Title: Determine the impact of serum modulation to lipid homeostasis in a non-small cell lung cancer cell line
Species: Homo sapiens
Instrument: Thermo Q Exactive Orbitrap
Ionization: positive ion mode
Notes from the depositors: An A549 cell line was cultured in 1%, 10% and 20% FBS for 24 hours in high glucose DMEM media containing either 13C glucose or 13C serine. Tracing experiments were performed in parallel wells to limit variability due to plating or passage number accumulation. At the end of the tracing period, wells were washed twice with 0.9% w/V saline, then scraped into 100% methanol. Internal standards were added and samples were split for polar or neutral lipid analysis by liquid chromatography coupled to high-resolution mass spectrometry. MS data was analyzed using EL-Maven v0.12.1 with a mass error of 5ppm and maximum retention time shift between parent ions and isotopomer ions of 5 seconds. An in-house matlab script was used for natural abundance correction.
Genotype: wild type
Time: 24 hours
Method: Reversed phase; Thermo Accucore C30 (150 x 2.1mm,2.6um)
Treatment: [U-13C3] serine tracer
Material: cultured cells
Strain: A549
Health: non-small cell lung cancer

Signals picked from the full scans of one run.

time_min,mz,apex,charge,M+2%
17.43,827.613,1.1e5,-,-
17.44,944.635,3.3e5,-,-
17.44,1079.825,3.1e5,-,-
17.44,1067.327,2.7e5,2,-
17.44,672.486,2.4e5,-,-
17.44,1068.834,1.8e5,-,-
17.44,1012.789,1.7e5,-,-
17.44,510.487,1.5e5,-,-
17.44,1068.807,1.4e5,2,-
17.44,644.492,1.1e5,-,-
17.45,786.476,3.6e5,1,54
17.45,797.508,2.6e5,-,-
17.45,790.588,2.3e5,-,-
17.45,836.593,1.8e5,-,-
17.46,727.036,6.4e5,2,-
17.46,717.527,5.2e5,2,-
17.46,417.227,4.7e5,-,-
17.46,766.562,3.1e5,-,-
17.46,860.603,1.6e5,-,-
17.46,538.554,1.6e5,-,-
17.46,521.503,1.5e5,-,-
17.46,738.539,1.2e5,-,-
17.47,858.598,6.0e5,-,-
17.47,493.471,3.9e5,1,-
17.47,762.528,1.9e5,-,-
17.47,273.338,1.5e5,-,-
17.47,1082.286,1.4e5,-,-
17.47,945.637,1.4e5,-,-
17.47,669.445,1.3e5,-,-
17.47,497.257,9.5e4,-,-
17.47,796.504,5.8e5,-,-
17.47,676.524,3.5e5,1,-
17.47,729.020,2.9e5,-,-
17.47,762.409,2.8e5,-,-
17.47,1070.795,1.6e5,-,-
17.47,1013.793,1.6e5,-,-
17.47,689.531,1.5e5,-,-
17.48,714.540,4.1e5,-,-
17.48,740.544,3.5e5,-,-
17.48,1093.810,2.6e5,-,-
